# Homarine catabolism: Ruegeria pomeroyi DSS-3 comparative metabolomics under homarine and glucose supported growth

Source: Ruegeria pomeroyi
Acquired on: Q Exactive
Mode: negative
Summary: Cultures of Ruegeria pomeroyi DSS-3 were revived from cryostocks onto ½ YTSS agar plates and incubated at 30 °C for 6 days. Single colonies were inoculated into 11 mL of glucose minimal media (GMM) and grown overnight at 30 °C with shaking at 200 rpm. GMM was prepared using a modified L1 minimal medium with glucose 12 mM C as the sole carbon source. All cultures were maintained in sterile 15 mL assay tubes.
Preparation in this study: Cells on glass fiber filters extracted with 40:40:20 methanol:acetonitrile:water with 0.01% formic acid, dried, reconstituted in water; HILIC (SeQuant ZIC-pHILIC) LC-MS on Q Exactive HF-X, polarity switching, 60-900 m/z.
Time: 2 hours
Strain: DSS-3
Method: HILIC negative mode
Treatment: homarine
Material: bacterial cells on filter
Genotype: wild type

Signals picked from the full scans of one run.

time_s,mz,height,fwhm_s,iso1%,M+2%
788,227.201,3.6e4,62,-,-
790,69.008,5.5e4,8,-,-
790,108.056,5.2e4,16,-,-
790,187.062,4.9e4,23,-,-
790,123.019,4.8e4,56,-,-
790,150.030,4.8e4,23,-,-
790,164.046,4.1e4,12,-,-
790,202.073,4.1e4,14,-,-
790,135.067,3.7e4,6,-,-
790,219.175,3.1e4,12,-,-
791,150.066,1.4e5,17,-,-
791,159.067,1.3e5,20,-,-
791,122.035,1.3e5,5,-,-
791,246.930,9.1e4,60,-,-
791,96.008,6.9e4,61,-,-
791,190.073,5.2e4,38,-,-
791,152.046,4.1e4,17,-,-
792,90.009,7.6e4,9,-,-
792,146.035,5.3e4,34,-,-
792,425.081,4.4e4,22,-,-
792,89.013,3.9e4,7,-,-
792,238.948,3.7e4,41,-,-
792,201.078,3.4e4,15,-,-
793,140.046,4.3e4,14,-,-
793,84.989,3.9e4,9,-,-
793,110.043,3.1e4,17,-,-
794,166.957,7.6e4,107,-,-
794,289.033,7.5e4,18,-,-
794,214.933,3.9e4,10,-,-
796,122.966,8.9e4,84,-,-
796,244.906,4.2e4,36,-,-
796,134.972,3.6e4,43,-,-
796,134.864,3.3e4,26,-,-
797,134.071,5.3e4,58,-,-
797,61.016,5.0e4,7,-,-
797,135.055,4.2e4,27,-,-
797,82.960,3.2e4,21,-,-
797,101.034,3.2e4,20,-,-
799,156.943,1.1e5,124,-,-
799,61.027,3.3e4,8,-,-
799,108.038,3.3e4,17,-,-
799,100.003,3.1e4,42,-,-
801,228.932,8.1e4,34,-,-
801,212.937,3.2e4,12,-,-
801,182.955,3.1e4,18,-,-
803,110.024,3.2e4,8,-,-
803,117.928,3.1e4,7,-,-
804,132.867,3.8e4,28,-,-
804,166.061,3.2e4,18,-,-
805,252.930,4.2e4,45,-,-
805,157.011,3.7e4,37,-,-
807,140.965,1.4e5,74,-,-
807,280.905,4.7e4,18,-,-
807,68.995,3.8e4,5,-,-
808,312.902,3.9e4,27,-,-
808,283.630,3.1e4,57,-,-
809,148.961,6.2e4,25,-,-
809,221.154,4.5e4,58,-,-
809,61.005,3.4e4,7,-,-
812,177.077,1.0e5,19,-,-
812,93.008,7.4e4,26,-,-
812,164.046,6.7e4,16,-,-
812,135.055,5.3e4,29,-,-
812,89.013,4.0e4,27,-,-
812,115.014,3.1e4,7,-,-
813,368.039,4.7e4,18,-,-
813,116.034,4.4e4,26,-,-
813,61.026,4.0e4,23,-,-
813,129.029,3.7e4,46,-,-
813,103.039,3.4e4,28,-,-
813,173.082,7.0e4,20,-,-
813,133.040,6.0e4,20,-,-
813,173.046,5.1e4,39,-,-
814,172.062,6.3e4,21,-,-
814,389.018,4.4e4,7,-,-
814,183.014,4.1e4,19,-,-
814,262.907,3.6e4,7,-,-
814,473.283,3.3e4,22,-,-
815,61.016,6.1e4,26,-,-
816,131.035,1.7e5,15,-,-
816,157.051,1.2e5,20,-,-
816,225.089,4.8e4,12,-,-
816,210.078,3.7e4,7,-,-
816,107.037,3.4e4,12,-,-
817,61.002,1.5e5,6,-,-
817,121.040,8.9e4,19,-,-
817,139.050,4.4e4,35,-,-
817,119.060,4.0e4,7,-,-
817,216.089,4.0e4,43,-,-
818,101.034,3.6e4,21,-,-
818,164.082,3.4e4,15,-,-
819,94.992,3.7e4,22,-,-
819,146.024,3.6e4,25,-,-
819,191.057,3.6e4,15,-,-
819,239.140,3.2e4,44,-,-
820,275.089,4.2e4,10,-,-
820,94.029,4.1e4,26,-,-
820,126.030,3.7e4,15,-,-
820,112.039,3.4e4,27,-,-
821,200.986,8.0e4,12,-,-
821,61.027,4.8e4,25,-,-
821,166.061,4.4e4,15,-,-
821,313.931,3.3e4,32,-,-
822,175.062,9.7e4,23,-,-
822,198.078,8.0e4,5,-,-
822,152.046,4.9e4,20,-,-
822,191.093,4.9e4,16,-,-
822,134.071,4.5e4,20,-,-
822,185.082,4.2e4,11,-,-
822,94.003,3.9e4,8,-,-
822,84.019,3.8e4,13,-,-
823,111.055,1.2e5,17,-,-
823,144.056,7.7e4,25,-,-
823,108.056,5.7e4,17,-,-
823,202.073,4.8e4,32,-,-
823,184.062,4.4e4,22,-,-
823,69.008,4.3e4,13,-,-
823,108.039,4.1e4,17,-,-
823,82.048,3.9e4,16,-,-
823,76.987,3.4e4,8,-,-
823,132.867,3.4e4,16,-,-
824,84.989,5.2e4,34,-,-
824,115.006,4.3e4,39,-,-
824,116.034,3.4e4,20,-,-
826,76.990,6.2e4,64,-,-
826,116.024,4.3e4,19,-,-
826,72.992,3.4e4,15,-,-
826,78.918,3.2e4,8,-,-
827,113.035,4.8e4,90,-,-
830,136.948,3.3e4,11,-,-
833,143.070,3.6e4,5,-,-
833,473.282,3.3e4,17,-,-
835,129.055,4.6e4,40,-,-
835,224.906,4.0e4,7,-,-
835,174.946,3.3e4,17,-,-
837,158.934,9.0e4,7,-,-
838,95.975,5.3e4,12,-,-
838,125.899,3.1e4,13,-,-
839,149.008,9.3e4,15,-,-
839,238.879,5.3e4,8,-,-
839,80.916,3.2e4,4,-,-
840,270.925,3.0e5,7,-,-
840,252.915,2.2e5,6,-,-
840,61.017,1.1e5,12,-,-
840,238.891,6.4e4,9,-,-
840,133.059,4.5e4,47,-,-
840,165.077,3.5e4,10,-,-
840,117.928,3.5e4,19,-,-
841,175.936,6.5e4,7,-,-
841,134.915,4.8e4,12,-,-
842,176.932,8.6e4,12,-,-
842,336.859,7.9e4,11,-,-
843,78.958,1.1e5,26,-,-
844,61.036,1.1e5,17,-,-
844,92.049,8.0e4,39,-,-
845,528.951,8.4e4,8,-,-
845,409.001,2.0e5,9,-,-
845,125.035,9.8e4,8,-,-
847,157.051,3.0e5,6,-,-
847,142.972,2.5e5,9,-,-
847,134.035,2.4e5,10,-,-
847,159.067,2.4e5,5,-,-
847,130.040,2.3e5,6,-,-
847,123.055,2.3e5,8,-,-
847,122.035,2.2e5,8,-,-
847,186.078,2.1e5,5,-,-
847,163.062,2.1e5,8,-,-
847,147.067,2.0e5,8,-,-
847,162.066,1.4e5,5,-,-
847,97.979,1.3e5,6,-,-
847,177.077,1.2e5,5,-,-
847,65.997,1.1e5,17,-,-
848,175.062,1.5e5,7,-,-
849,238.945,2.3e5,6,-,-
849,143.107,1.3e5,32,-,-
849,171.067,2.7e5,8,-,-
849,150.066,2.2e5,6,-,-
849,115.075,1.9e5,9,-,-
849,157.123,1.6e5,13,-,-
850,133.051,1.9e5,9,-,-
851,215.074,1.9e5,24,-,-
851,100.959,1.8e5,4,-,-
852,97.207,2.9e5,11,-,-
852,232.874,2.4e5,4,-,-
852,74.024,2.0e5,25,-,-
853,232.883,1.8e5,7,-,-
854,61.998,1.6e5,18,-,-
855,213.073,3.0e5,7,-,-
855,73.028,2.5e5,15,-,-
855,236.883,2.5e5,16,-,-
855,316.861,2.1e5,10,-,-
855,61.017,2.0e5,9,-,-
857,163.062,2.7e5,8,-,-
857,61.036,2.5e5,7,-,-
857,147.067,2.3e5,8,-,-
857,117.018,1.7e5,18,-,-
857,123.923,1.6e5,7,-,-
858,123.055,2.9e5,8,-,-
858,226.833,2.6e5,15,-,-
858,91.021,1.7e5,5,-,-
859,152.917,3.0e5,16,-,-
859,97.040,1.4e5,7,-,-
859,232.874,1.3e5,8,-,-
860,124.051,2.5e5,7,-,-
860,111.055,1.4e5,10,-,-
863,101.023,1.1e5,98,-,-
864,205.159,1.5e5,14,-,-
864,214.081,1.4e5,8,-,-
865,61.015,1.1e5,5,-,-
866,154.965,2.1e5,7,-,-
866,409.001,1.2e5,7,-,-
866,100.945,9.0e4,18,-,-
866,175.936,8.3e4,7,-,-
867,166.974,1.9e5,5,-,-
867,61.027,4.8e4,5,-,-
868,270.925,2.7e5,5,-,-
868,78.958,2.2e5,18,-,-
868,252.915,2.0e5,8,-,-
868,110.035,1.8e5,16,-,-
868,176.932,9.1e4,40,-,-
868,190.073,8.2e4,10,-,-
868,244.952,6.6e4,4,-,-
869,133.013,1.2e5,23,-,-
869,69.008,7.8e4,9,-,-
869,191.057,3.9e4,7,-,-
869,99.925,3.9e4,10,-,-
870,66.009,2.5e5,5,-,-
870,98.965,5.3e4,26,-,-
870,80.916,5.2e4,30,-,-
870,132.867,4.9e4,7,-,-
870,135.055,4.8e4,7,-,-
870,107.037,4.6e4,10,-,-
870,151.062,4.4e4,11,-,-
870,95.975,4.0e4,9,-,-
870,119.060,4.0e4,13,-,-
870,115.014,3.6e4,7,-,-
870,148.112,3.2e4,13,-,-
871,238.879,5.4e4,11,-,-
871,149.008,5.2e4,16,-,-
871,146.045,4.4e4,14,-,-
871,103.039,4.0e4,9,-,-
871,183.067,3.8e4,6,-,-
872,237.124,9.7e4,34,-,-
872,160.062,4.4e4,12,-,-
872,84.989,4.3e4,10,-,-
873,238.891,4.7e4,12,-,-
873,135.067,4.2e4,13,-,-
873,89.013,3.6e4,14,-,-
873,169.051,3.4e4,12,-,-
873,188.057,3.2e4,8,-,-
873,78.918,3.1e4,15,-,-
874,111.008,4.3e4,21,-,-
874,239.140,3.5e4,30,-,-
875,95.979,2.7e5,48,-,-
875,61.015,4.5e4,24,-,-
876,158.934,6.9e4,31,-,-
876,96.984,5.3e4,12,-,-
876,203.093,4.1e4,16,-,-
877,116.958,3.9e4,15,-,-
877,227.201,3.4e4,21,-,-
878,164.082,5.0e4,52,-,-
879,214.081,1.1e5,16,-,-
880,154.946,2.6e5,206,-,-
882,98.948,1.6e5,201,-,-
882,101.060,1.0e5,6,-,-
882,189.040,1.0e5,12,-,-
882,129.018,5.4e4,12,-,-
883,173.008,1.0e5,12,-,-
883,293.176,9.0e4,106,-,-
883,166.957,3.9e4,16,-,-
884,173.957,9.7e4,95,-,-
884,78.966,3.8e4,55,-,-
885,216.918,4.2e4,22,-,-
886,190.073,8.3e4,16,-,-
886,210.078,6.6e4,8,-,-
886,199.170,4.9e4,12,-,-
887,136.939,1.1e5,19,-,-
888,147.067,2.0e5,9,-,-
888,189.078,1.9e5,12,-,-
888,177.077,1.3e5,12,-,-
888,187.062,1.2e5,10,-,-
888,174.067,9.8e4,7,-,-
888,216.089,9.2e4,5,-,-
888,161.046,9.2e4,9,-,-
888,164.046,9.1e4,6,-,-
888,202.073,9.0e4,15,-,-
888,150.030,8.4e4,11,-,-
888,138.030,8.0e4,16,-,-
888,116.024,7.7e4,13,-,-
888,191.057,7.7e4,9,-,-
888,161.082,7.2e4,10,-,-
888,201.078,7.2e4,16,-,-
888,184.062,7.2e4,6,-,-
888,225.089,6.8e4,7,-,-
888,120.019,6.6e4,15,-,-
888,191.093,6.3e4,14,-,-
888,158.046,6.3e4,22,-,-
888,205.072,6.2e4,12,-,-
888,230.104,6.1e4,10,-,-
888,185.083,5.7e4,14,-,-
888,133.059,5.6e4,15,-,-
888,135.030,5.5e4,18,-,-
888,204.089,5.5e4,10,-,-
888,119.060,5.4e4,13,-,-
888,183.067,5.3e4,16,-,-
888,146.054,5.1e4,9,-,-
888,179.057,5.0e4,7,-,-
888,203.093,5.0e4,11,-,-
888,177.041,5.0e4,10,-,-
888,180.077,4.7e4,8,-,-
888,176.082,4.7e4,10,-,-
888,151.050,4.7e4,12,-,-
888,160.062,4.6e4,12,-,-
888,158.072,4.5e4,18,-,-
888,147.030,4.3e4,10,-,-
888,188.057,4.1e4,10,-,-
888,135.067,4.0e4,10,-,-
888,92.032,4.0e4,28,-,-
888,159.030,3.6e4,7,-,-
888,174.078,3.6e4,9,-,-
888,174.946,3.5e4,26,-,-
888,226.828,3.4e4,8,-,-
889,127.050,5.8e4,22,-,-
889,242.904,4.0e4,58,-,-
890,67.029,7.4e4,23,-,-
890,174.954,7.1e4,35,-,-
890,139.050,6.1e4,16,-,-
890,142.040,4.2e4,15,-,-
890,132.019,3.7e4,16,-,-
890,196.062,3.6e4,7,-,-
890,66.009,1.6e5,10,-,-
890,94.003,5.0e4,12,-,-
891,173.082,9.2e4,15,-,-
893,228.089,4.9e4,23,-,-
893,155.946,3.9e4,54,-,-
893,115.014,3.4e4,14,-,-
893,175.024,2.2e5,10,-,-
893,77.968,4.2e4,38,-,-
893,103.039,3.7e4,64,-,-
894,61.001,2.0e5,6,-,-
894,178.061,3.9e4,15,-,-
894,226.831,3.3e4,10,-,-
895,134.960,4.6e4,107,-,-
895,115.050,4.6e4,18,-,-
895,98.965,3.4e4,9,-,-
898,78.918,3.5e4,15,-,-
899,143.915,7.1e4,8,-,-
900,123.055,1.7e5,13,-,-
900,172.062,7.9e4,19,-,-
900,68.994,4.6e4,57,-,-
900,228.070,4.5e4,12,-,-
900,188.057,3.7e4,11,-,-
900,116.958,3.4e4,43,-,-
900,71.013,3.4e4,6,-,-
900,235.953,3.2e4,20,-,-
901,61.036,6.2e4,12,-,-
901,156.056,3.7e4,17,-,-
902,240.871,1.5e5,26,-,-
902,239.871,7.0e4,24,-,-
903,234.872,1.2e5,24,-,-
903,236.870,7.0e4,21,-,-
903,156.894,4.8e4,22,-,-
903,159.893,4.1e4,25,-,-
903,61.027,3.4e4,13,-,-
904,238.870,1.2e5,23,-,-
904,242.873,5.7e4,25,-,-
905,237.871,1.2e5,22,-,-
906,162.893,6.4e4,22,-,-
906,129.055,4.7e4,44,-,-
908,214.081,1.0e5,19,-,-
908,232.924,7.0e4,51,-,-
908,76.987,5.3e4,20,-,-
908,164.895,3.9e4,14,-,-
909,160.892,4.9e4,22,-,-
912,61.017,8.4e4,15,-,-
912,61.005,4.5e4,15,-,-
913,135.067,4.5e4,17,-,-
913,61.027,3.8e4,17,-,-
913,71.013,3.7e4,14,-,-
914,61.026,4.5e4,11,-,-
914,194.939,4.4e4,37,-,-
914,226.827,3.4e4,29,-,-
915,61.004,5.9e4,33,-,-
915,200.094,4.1e4,9,-,-
915,228.089,3.1e4,7,-,-
917,143.915,9.1e4,7,-,-
917,102.987,3.2e4,8,-,-
920,94.003,4.6e4,7,-,-
920,137.046,3.5e4,5,-,-
922,176.941,4.8e4,169,-,-
922,237.089,3.1e4,5,-,-
922,140.965,1.1e5,51,-,-
922,221.154,4.1e4,15,-,-
922,151.062,3.8e4,11,-,-
922,110.024,3.6e4,25,-,-
922,191.057,3.3e4,10,-,-
923,96.984,7.0e4,99,-,-
923,146.054,4.2e4,18,-,-
924,69.008,4.7e4,27,-,-
925,188.939,3.5e4,53,-,-
